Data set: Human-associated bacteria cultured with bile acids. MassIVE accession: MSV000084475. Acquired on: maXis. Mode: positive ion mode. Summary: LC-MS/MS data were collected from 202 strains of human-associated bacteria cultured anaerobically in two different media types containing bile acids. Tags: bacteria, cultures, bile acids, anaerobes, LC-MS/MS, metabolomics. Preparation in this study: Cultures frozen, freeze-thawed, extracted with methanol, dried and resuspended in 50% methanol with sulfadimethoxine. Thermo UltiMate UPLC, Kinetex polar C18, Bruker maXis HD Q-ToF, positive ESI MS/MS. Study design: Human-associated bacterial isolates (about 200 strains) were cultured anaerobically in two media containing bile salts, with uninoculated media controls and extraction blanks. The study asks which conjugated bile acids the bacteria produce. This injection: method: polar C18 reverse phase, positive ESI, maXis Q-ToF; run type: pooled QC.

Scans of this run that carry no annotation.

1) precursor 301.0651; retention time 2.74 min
"91.0356","94"
"92.0298","155"
"93.0387","204"
"108.0245","128"
"124.0725","117"
"131.9649","70"
"133.0839","85"
"145.0449","254"
"153.0706","92"
"162.0398","112"
"163.0226","81"
"167.9679","110"
"180.0303","249"
"181.0174","79"
"190.9608","79"
"207.0102","117"
"212.9852","137"
"222.0731","70"
"226.0238","139"
"287.0900","90"
"296.9575","76"
"301.0646","999"

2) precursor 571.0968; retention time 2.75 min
"279.0817","68"
"293.0049","173"
"301.0647","999"
"302.0674","157"
"303.0617","52"

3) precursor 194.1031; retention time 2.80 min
"76.9476","63"
"82.9132","76"
"84.9393","114"
"90.9289","81"
"96.9793","63"
"97.9198","72"
"98.0417","56"
"98.9694","81"
"106.0370","53"
"107.0314","487"
"108.0317","52"
"132.9800","71"
"135.0280","999"
"136.0309","71"
"139.0679","76"
"153.9617","79"
"154.0625","61"
"167.9836","85"
"168.9686","69"
"176.0669","58"
"180.9182","151"
"192.1587","50"

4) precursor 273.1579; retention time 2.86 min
"84.9418","51"
"92.0305","863"
"108.0271","999"
"109.0314","83"
"110.0416","66"
"116.0092","185"
"120.0406","42"
"125.0344","43"
"153.9028","42"
"155.9962","270"
"174.8848","49"
"196.9890","55"
"203.0068","43"
"206.9693","47"
"219.9012","43"
"239.9232","45"
"271.1456","79"
"273.1572","199"

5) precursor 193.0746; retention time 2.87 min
"79.0343","71"
"82.9117","57"
"84.9384","69"
"90.9279","68"
"91.0332","80"
"94.9258","49"
"100.9248","66"
"100.9754","52"
"104.0408","60"
"105.0531","62"
"107.0312","834"
"108.0367","102"
"110.9564","49"
"114.9001","51"
"114.9541","62"
"118.8936","60"
"135.0277","999"
"136.0346","119"
"144.0638","85"
"144.9344","71"
"160.8957","63"
"175.9197","62"

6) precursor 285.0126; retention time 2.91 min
"92.0305","788"
"108.0268","999"
"109.0297","76"
"110.0409","53"
"130.0010","55"
"155.9966","822"
"157.9917","50"

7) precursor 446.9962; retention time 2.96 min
"93.0336","140"
"155.9970","999"
"158.9487","81"
"247.9805","117"
"285.0151","209"
"287.0115","455"
"305.1584","77"
"313.9927","132"
"321.9922","91"
"322.9617","488"
"324.9543","134"
"325.9698","84"
"340.9702","277"
"342.9755","259"
"358.9821","653"
"359.9789","110"
"360.9744","104"
"361.9865","168"
"376.9938","905"
"377.9969","247"
"378.9915","148"
"380.9959","84"

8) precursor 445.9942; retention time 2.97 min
"74.9617","103"
"108.0250","243"
"129.0827","105"
"155.9952","999"
"187.9158","121"
"189.9988","117"
"219.0268","140"
"258.9926","117"
"285.0073","215"
"286.0149","110"
"287.0058","467"
"322.9638","669"
"324.9548","160"
"340.9717","591"
"342.9730","195"
"358.9825","859"
"360.9870","247"
"361.9775","103"
"376.9948","573"
"378.9903","215"
"380.0019","133"
"425.9677","115"

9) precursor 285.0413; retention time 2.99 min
"92.0303","698"
"93.0339","61"
"108.0266","999"
"109.0304","56"
"129.9997","110"
"155.9966","976"
"157.9960","47"

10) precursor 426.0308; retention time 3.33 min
"90.9575","85"
"92.0307","218"
"93.0394","101"
"108.0291","360"
"116.0113","87"
"155.9964","999"
"157.0032","277"
"157.0704","121"
"157.9936","170"
"165.0182","89"
"178.9248","103"
"181.0310","107"
"182.0677","93"
"231.9823","83"
"244.8734","146"
"247.0427","85"
"250.9256","166"
"291.9640","83"
"298.8589","89"
"325.0803","103"
"329.0284","131"
"410.9941","83"

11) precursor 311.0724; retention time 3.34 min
"92.0304","405"
"108.0247","401"
"109.0255","77"
"126.0510","86"
"134.9281","79"
"155.0504","164"
"155.9969","913"
"156.0608","999"
"157.0674","122"
"182.9412","79"
"187.1430","85"
"188.9089","83"
"213.9269","81"
"216.9041","94"
"220.0075","83"
"239.0603","81"
"244.8924","83"
"246.8952","85"
"252.8886","81"
"267.9307","86"
"273.8866","113"
"311.0695","428"

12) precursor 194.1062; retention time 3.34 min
"84.9417","82"
"98.0413","186"
"99.0499","54"
"107.0303","627"
"108.0334","127"
"110.0758","57"
"121.0440","52"
"125.0545","64"
"127.9230","42"
"134.9263","54"
"135.0263","999"
"136.0294","65"
"152.0074","72"
"168.9105","60"
"176.0557","65"

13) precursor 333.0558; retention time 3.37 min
"97.9669","99"
"108.0290","110"
"132.9094","112"
"134.9081","91"
"140.0093","91"
"147.9930","131"
"156.9714","93"
"157.0727","102"
"158.0319","131"
"170.0378","110"
"192.8254","99"
"200.0522","91"
"212.0159","125"
"249.0837","112"
"251.0598","107"
"252.8659","155"
"254.0415","85"
"255.8041","99"
"268.0446","91"
"286.0005","91"
"294.9413","88"
"333.0567","999"

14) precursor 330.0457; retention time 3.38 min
"84.9397","568"
"108.0316","601"
"127.0368","488"
"136.9759","386"
"156.0656","704"
"168.8926","386"
"187.0971","386"
"205.9632","420"
"214.9987","409"
"218.0127","659"
"219.0132","613"
"228.0135","386"
"237.8891","568"
"240.9003","386"
"245.0928","851"
"254.1511","511"
"263.9365","420"
"271.0789","375"
"311.0738","999"
"311.2697","443"
"314.0699","465"
"323.9092","397"

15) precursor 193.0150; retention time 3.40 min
"88.9722","56"
"98.0437","63"
"98.9542","50"
"105.0522","54"
"107.0313","526"
"108.0247","78"
"128.9239","85"
"132.0381","65"
"132.9669","88"
"135.0287","999"
"136.9215","63"
"149.0941","70"
"150.8811","96"
"168.0474","52"
"173.8777","49"
"179.0633","45"

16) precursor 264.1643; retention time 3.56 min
"91.0348","576"
"103.0335","135"
"105.0513","595"
"117.0513","568"
"120.9585","174"
"129.0588","101"
"141.0556","142"
"145.0521","103"
"153.0562","113"
"155.0689","314"
"163.0110","92"
"178.0433","103"
"178.0641","220"
"179.0748","152"
"191.0719","457"
"193.0839","140"
"199.0905","107"
"204.0840","203"
"205.0789","256"
"218.0952","999"
"219.0981","133"
"233.1196","519"

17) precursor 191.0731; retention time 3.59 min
"91.0660","34"
"107.0332","62"
"114.9036","43"
"115.0362","57"
"131.8820","27"
"131.9885","44"
"135.0307","68"
"143.0109","34"
"161.0712","36"
"163.0366","21"
"163.9532","40"
"165.0566","183"
"168.0634","33"
"176.0525","41"
"178.0573","41"
"189.0566","379"
"191.0736","999"

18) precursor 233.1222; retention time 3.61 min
"91.0351","923"
"92.0388","97"
"103.0367","131"
"105.0517","299"
"106.0545","88"
"115.0382","203"
"117.0532","342"
"129.0547","122"
"141.0540","135"
"155.0728","253"
"178.0656","247"
"179.0729","101"
"190.0642","116"
"191.0724","731"
"192.0810","373"
"203.0734","618"
"204.0819","603"
"205.0886","623"
"217.0922","336"
"218.0970","999"
"219.1004","156"
"233.1220","923"

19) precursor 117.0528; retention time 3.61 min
"89.0186","207"
"91.0347","943"
"92.0374","73"
"94.0451","101"
"115.0095","82"
"115.0373","999"
"117.0517","201"

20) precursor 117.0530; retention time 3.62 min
"76.9111","55"
"89.0208","175"
"91.0350","678"
"92.0408","51"
"92.9293","47"
"95.0275","47"
"99.9296","48"
"115.0363","999"
"117.0503","219"

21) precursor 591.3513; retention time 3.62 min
"84.0606","52"
"105.0526","74"
"117.0529","118"
"131.0685","43"
"155.0734","66"
"191.0714","71"
"208.0946","46"
"233.1244","353"
"278.1816","999"
"279.1852","320"
"280.1824","76"
"338.1668","45"
"342.8917","52"
"388.8592","41"
"432.9783","54"
"438.7859","41"
"508.7403","51"
"525.0693","41"
"584.7789","42"

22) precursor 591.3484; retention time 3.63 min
"113.0513","49"
"233.1205","212"
"278.1816","999"
"279.1878","162"
"280.1862","52"
"416.8873","43"
"585.2028","43"

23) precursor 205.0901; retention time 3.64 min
"84.9407","54"
"92.0363","69"
"122.0641","56"
"128.0476","56"
"129.0527","62"
"134.0550","49"
"138.9321","54"
"141.1492","61"
"145.0503","60"
"155.0472","95"
"165.0591","66"
"173.0662","53"
"178.0675","86"
"189.0676","46"
"190.0620","95"
"191.0669","96"
"192.0789","83"
"197.9489","47"
"200.0481","50"
"202.0672","251"
"203.0724","999"
"205.0890","320"

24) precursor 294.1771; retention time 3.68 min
"91.0344","481"
"92.0379","81"
"103.0354","64"
"105.0517","639"
"106.0558","72"
"115.0363","90"
"117.0534","615"
"129.0551","86"
"141.0541","86"
"155.0700","307"
"178.0667","99"
"179.0712","149"
"191.0726","739"
"192.0779","78"
"203.0760","132"
"204.0815","157"
"205.0895","231"
"218.0983","399"
"219.1020","108"
"233.1210","999"
"234.1233","89"
"294.1799","53"

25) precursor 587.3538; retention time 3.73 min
"91.0347","200"
"116.0295","134"
"117.0530","354"
"179.0683","99"
"191.0755","94"
"224.1716","114"
"233.1227","999"
"234.1250","109"
"235.1234","106"
"236.9114","109"
"268.9532","106"
"282.9922","99"
"288.8824","94"
"294.1771","294"
"307.8952","116"
"339.1893","104"
"382.7973","94"
"395.8619","116"
"396.8747","141"
"423.2598","87"
"534.7865","87"
"548.7979","87"

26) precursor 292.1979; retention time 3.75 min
"91.0352","737"
"92.0374","145"
"105.0510","547"
"106.0556","88"
"117.0532","666"
"129.0538","141"
"153.0524","76"
"155.0722","439"
"167.0757","72"
"178.0643","290"
"179.0723","230"
"191.0712","679"
"192.0821","83"
"193.0912","79"
"203.0752","168"
"204.0781","161"
"205.0892","429"
"205.8853","110"
"206.0903","99"
"218.0988","528"
"233.1212","999"
"243.0531","86"

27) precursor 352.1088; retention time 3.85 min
"136.9754","64"
"140.0565","60"
"156.8744","79"
"163.0983","105"
"175.9642","66"
"201.0297","95"
"214.9046","91"
"221.9690","66"
"224.9180","103"
"247.9188","48"
"282.9311","81"
"294.0987","83"
"307.0709","66"
"308.0818","68"
"312.1135","70"
"324.0790","54"
"328.9319","85"
"330.2459","58"
"334.0978","515"
"335.1056","66"
"352.1102","999"

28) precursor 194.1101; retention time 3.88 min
"90.8824","41"
"95.0312","66"
"100.0567","59"
"107.0315","817"
"109.9727","43"
"119.0544","52"
"127.9475","55"
"129.0070","48"
"135.0282","999"
"136.0292","124"
"138.1208","48"
"140.9378","44"
"143.9360","76"
"144.9295","54"
"148.0927","80"
"150.0949","51"
"187.8033","59"

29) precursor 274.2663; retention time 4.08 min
"84.0596","83"
"88.0578","109"
"99.9681","126"
"102.0755","92"
"117.0557","98"
"158.9120","68"
"176.9248","113"
"191.0791","166"
"192.9952","70"
"193.0291","83"
"194.8729","76"
"194.9387","65"
"203.0749","81"
"204.0877","116"
"216.0838","94"
"224.9416","105"
"230.9339","109"
"233.1268","79"
"250.9258","111"
"256.2516","148"
"257.2535","153"
"274.2642","999"

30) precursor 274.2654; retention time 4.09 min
"84.9401","32"
"88.0546","129"
"95.0648","14"
"102.0722","54"
"106.0689","224"
"124.0021","12"
"157.0498","11"
"175.8949","22"
"188.9043","12"
"195.0176","13"
"198.9076","23"
"203.0561","12"
"205.8781","14"
"212.2229","19"
"230.2345","30"
"233.1184","12"
"244.0381","12"
"256.2539","193"
"257.2587","31"
"258.2588","12"
"271.0535","13"
"274.2656","999"

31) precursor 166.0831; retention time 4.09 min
"79.0342","70"
"84.9398","999"
"97.9723","78"
"98.0435","83"
"98.9550","80"
"102.9564","66"
"103.0387","110"
"120.0636","87"
"124.0605","123"
"131.9613","53"
"141.9986","78"

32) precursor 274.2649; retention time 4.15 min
"85.0803","17"
"88.0571","108"
"89.0595","6"
"91.0358","8"
"102.0731","40"
"104.0521","14"
"105.0526","6"
"106.0682","120"
"110.9572","7"
"134.9108","6"
"146.1012","6"
"152.9366","6"
"174.8937","8"
"176.9257","6"
"205.9600","6"
"212.2234","10"
"230.2366","35"
"241.0214","6"
"247.0452","6"
"256.2563","134"
"257.2587","32"
"274.2654","999"

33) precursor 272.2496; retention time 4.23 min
"86.0416","70"
"86.9938","73"
"88.0569","999"
"97.9706","68"
"100.0573","338"
"102.0757","142"
"106.0723","268"
"108.0236","64"
"127.8966","70"
"132.9113","88"
"143.0120","59"
"154.0009","83"
"159.0213","70"
"161.9143","63"
"176.9341","70"
"180.9216","70"
"194.9195","61"
"254.2368","611"
"255.2429","153"
"256.2566","653"
"257.2634","125"
"272.2523","105"

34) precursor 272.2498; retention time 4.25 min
"86.0412","273"
"88.0564","413"
"97.9200","79"
"100.0567","349"
"104.0532","68"
"106.0674","174"
"118.9960","74"
"167.9842","83"
"178.9206","63"
"186.2181","94"
"191.8987","63"
"192.8935","61"
"212.2308","63"
"212.9252","83"
"228.9409","66"
"230.2346","82"
"231.2471","79"
"232.9117","64"
"254.2375","999"
"255.2456","319"
"256.2518","573"
"257.2510","121"

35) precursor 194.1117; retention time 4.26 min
"77.0166","77"
"84.9412","70"
"105.0279","66"
"107.0297","536"
"119.0672","95"
"135.0273","999"
"135.0800","97"
"136.0249","79"
"143.9309","91"
"163.0974","54"
"188.9031","83"
"192.0785","97"
"192.1480","109"

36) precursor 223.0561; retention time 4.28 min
"79.0089","110"
"116.9401","145"
"136.9727","188"
"141.9158","193"
"159.9296","180"
"163.0342","193"
"174.9728","171"
"206.0834","228"
"207.0205","999"
"209.0013","543"
"209.0376","158"

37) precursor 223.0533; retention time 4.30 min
"84.9416","147"
"88.9356","74"
"105.0545","70"
"114.9290","74"
"140.9397","63"
"146.9780","81"
"149.0788","66"
"156.9862","144"
"164.9807","90"
"169.0229","172"
"177.9471","65"
"178.9808","61"
"189.0179","113"
"190.9888","504"
"191.9865","66"
"207.0202","999"
"208.0212","82"
"208.9989","491"
"209.0291","84"
"210.9998","118"

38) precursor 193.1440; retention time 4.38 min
"77.0173","55"
"81.0128","40"
"84.9406","144"
"98.9563","41"
"107.0305","682"
"109.0034","49"
"111.9473","40"
"130.9182","43"
"135.0279","999"
"136.0287","158"
"146.9791","43"
"147.0590","57"
"168.9711","45"

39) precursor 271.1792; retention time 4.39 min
"88.0515","423"
"98.0464","500"
"100.0586","901"
"104.0504","434"
"125.0753","402"
"132.9101","391"
"136.0684","358"
"144.9133","554"
"152.8799","478"
"158.9099","271"
"176.9254","510"
"181.0415","402"
"188.1057","380"
"192.9723","402"
"225.0332","348"
"226.9043","304"
"229.0098","326"
"230.2395","500"
"254.2350","999"
"256.2517","348"
"266.8959","413"
"271.1816","293"

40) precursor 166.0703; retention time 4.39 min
"84.9400","999"
"85.9435","108"
"86.9471","112"
"103.0368","250"
"107.0422","81"
"115.0356","71"
"120.0661","169"
"122.9665","83"
"124.0692","69"
"126.0743","77"

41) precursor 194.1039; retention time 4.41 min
"77.0064","55"
"81.0146","54"
"84.9403","82"
"91.0346","59"
"92.8819","71"
"105.0494","84"
"106.0536","54"
"107.0309","976"
"108.0360","160"
"112.0089","94"
"115.9853","57"
"120.9364","72"
"133.0865","55"
"134.0609","84"
"135.0282","999"
"135.8504","55"
"136.0310","168"
"137.0316","69"
"146.0346","76"
"152.9370","71"
"159.0147","61"
"194.1062","54"

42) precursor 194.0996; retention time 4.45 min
"80.0283","55"
"98.0411","197"
"98.9535","78"
"107.0311","365"
"108.0418","101"
"108.9782","90"
"124.0269","72"
"135.0278","999"
"136.0324","86"
"170.9046","98"
"194.0969","86"

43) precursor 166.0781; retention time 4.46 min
"84.9391","999"
"97.0552","69"
"97.9699","96"
"100.9359","84"
"104.0398","77"
"110.0180","96"
"120.9652","61"
"121.0619","92"
"122.0406","59"
"124.0700","143"
"125.9648","55"
"138.9697","65"
"139.0611","92"
"142.0028","84"

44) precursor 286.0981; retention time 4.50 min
"84.9404","47"
"184.0975","105"
"212.0983","95"
"268.0869","999"
"269.0914","141"
"286.0991","64"

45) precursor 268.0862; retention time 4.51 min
"84.9392","146"
"88.0556","69"
"128.9390","94"
"132.9159","162"
"155.9636","94"
"156.9761","89"
"158.9058","62"
"158.9224","85"
"171.9353","82"
"180.9661","73"
"184.0996","348"
"185.1028","91"
"199.9926","73"
"206.9174","89"
"212.0957","519"
"214.0956","114"
"220.8606","80"
"225.0324","78"
"225.9036","110"
"230.9229","103"
"252.1602","110"
"268.0883","999"

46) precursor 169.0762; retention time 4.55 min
"84.9389","999"
"85.0152","103"
"88.0585","132"
"88.9323","74"
"123.9856","77"
"124.9573","122"
"149.0905","118"
"149.9713","50"
"158.9169","89"
"169.0792","77"

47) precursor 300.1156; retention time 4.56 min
"212.0958","143"
"268.0881","999"
"269.0921","133"
"286.1021","84"

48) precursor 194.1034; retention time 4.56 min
"79.0357","126"
"83.0408","58"
"107.0311","209"
"124.0953","78"
"133.0487","46"
"135.0280","999"
"135.0743","63"
"136.0312","290"
"147.0736","51"
"194.1066","96"

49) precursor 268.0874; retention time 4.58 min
"184.1001","293"
"185.0990","40"
"196.1021","50"
"212.0965","493"
"213.0991","65"
"268.0873","999"

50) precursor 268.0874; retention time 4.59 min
"156.0646","36"
"184.0986","323"
"185.1024","34"
"196.1003","23"
"212.0953","378"
"213.0989","64"
"268.0877","999"

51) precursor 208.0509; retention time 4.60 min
"84.9401","999"
"88.9721","208"
"107.0663","240"
"130.0429","280"
"132.9091","280"
"146.9759","296"
"149.0305","280"
"156.0649","264"
"161.9964","376"
"165.0988","312"
"167.0306","352"
"169.0013","296"
"172.9992","304"
"184.1031","232"
"184.9702","336"
"197.0386","344"

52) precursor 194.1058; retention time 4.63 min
"79.0336","49"
"93.0380","65"
"105.0515","51"
"107.0320","268"
"111.0398","50"
"112.0953","40"
"131.9006","67"
"134.9299","62"
"135.0288","999"
"153.0466","61"
"189.0074","68"
"194.1055","278"

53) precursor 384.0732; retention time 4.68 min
"83.0416","176"
"110.0858","99"
"150.0049","91"
"234.0364","110"
"235.0835","158"
"258.0799","96"
"268.0868","291"
"268.1438","152"
"269.0930","104"
"274.0559","91"
"276.0818","110"
"311.0691","83"
"316.0788","280"
"318.0764","144"
"322.0966","999"
"323.1001","291"
"328.0754","478"
"334.0859","299"
"342.1664","96"
"344.0720","88"
"346.0907","457"
"384.0702","398"

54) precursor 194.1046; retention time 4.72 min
"77.0183","129"
"107.0308","606"
"116.9215","78"
"129.9944","89"
"131.9361","46"
"133.0162","52"
"135.0287","999"
"136.0310","49"
"140.0023","61"
"146.0831","74"
"154.0602","52"
"160.0979","53"
"168.9065","49"
"194.1078","143"

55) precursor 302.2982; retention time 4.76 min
"212.0969","116"
"268.0882","999"
"269.0921","251"
"286.1053","50"
"302.2943","140"

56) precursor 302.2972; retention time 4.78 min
"88.0563","72"
"102.0745","67"
"106.0682","133"
"110.9574","28"
"128.0453","28"
"135.9842","25"
"155.0691","26"
"174.9108","48"
"199.0417","28"
"200.8860","26"
"212.0955","45"
"212.9025","29"
"213.0966","26"
"218.9288","26"
"240.0842","26"
"252.9236","28"
"258.9052","36"
"268.0884","603"
"269.0888","163"
"270.8668","26"
"284.2867","70"
"302.2980","999"

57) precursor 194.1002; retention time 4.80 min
"84.9406","130"
"91.0353","43"
"105.0545","42"
"107.0314","418"
"108.0325","45"
"118.9271","55"
"123.0758","43"
"135.0277","999"
"136.0291","68"
"136.9317","60"
"140.9688","54"
"150.0767","52"
"154.9395","67"
"179.0117","50"
"182.0730","71"

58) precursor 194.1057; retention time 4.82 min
"100.0576","57"
"107.0306","999"
"108.0312","44"
"128.9685","50"
"135.0275","952"
"136.0341","118"
"140.9411","82"
"149.0647","64"
"149.9984","77"
"158.0394","73"
"164.9144","84"
"192.0753","90"

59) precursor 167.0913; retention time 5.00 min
"77.0200","67"
"84.9396","999"
"102.9515","147"
"103.0361","74"
"107.0350","79"
"118.0468","64"
"120.0634","175"
"123.0710","64"
"124.0692","189"
"125.9667","95"

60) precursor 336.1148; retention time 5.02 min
"79.0338","70"
"95.0696","87"
"98.9677","70"
"99.1001","70"
"109.0822","101"
"125.0782","72"
"128.0882","87"
"135.1009","100"
"142.1081","72"
"178.8816","68"
"180.9102","70"
"198.1707","65"
"214.9037","65"
"258.8584","65"
"270.2330","84"
"274.0876","65"
"279.1833","70"
"305.1171","82"
"308.0840","63"
"312.9868","58"
"331.2047","66"
"336.1163","999"

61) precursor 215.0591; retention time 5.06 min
"84.9746","460"
"87.0419","500"
"90.8859","486"
"95.0692","526"
"97.9708","736"
"98.9672","460"
"100.9375","421"
"100.9479","500"
"145.0229","644"
"147.0161","460"
"149.9233","473"
"156.0652","447"
"158.9127","999"
"162.9017","342"
"170.0840","605"
"171.0165","473"
"171.1031","513"
"184.0984","986"
"209.9428","618"
"210.8925","513"
"212.1031","973"
"213.1007","592"

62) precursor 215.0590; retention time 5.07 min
"84.9802","418"
"86.0411","388"
"97.9730","567"
"102.8672","343"
"102.9515","313"
"102.9872","418"
"113.9488","373"
"124.0370","418"
"128.0435","320"
"133.9493","455"
"158.9104","313"
"166.0653","320"
"168.0583","336"
"177.0331","350"
"183.2109","343"
"184.0980","701"
"189.0129","380"
"190.0361","708"
"192.0349","418"
"193.0379","320"
"204.0560","999"
"212.0931","537"

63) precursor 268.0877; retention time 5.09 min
"184.0990","374"
"185.1027","40"
"196.1001","23"
"212.0953","425"
"213.0990","51"
"240.0919","26"
"268.0874","999"
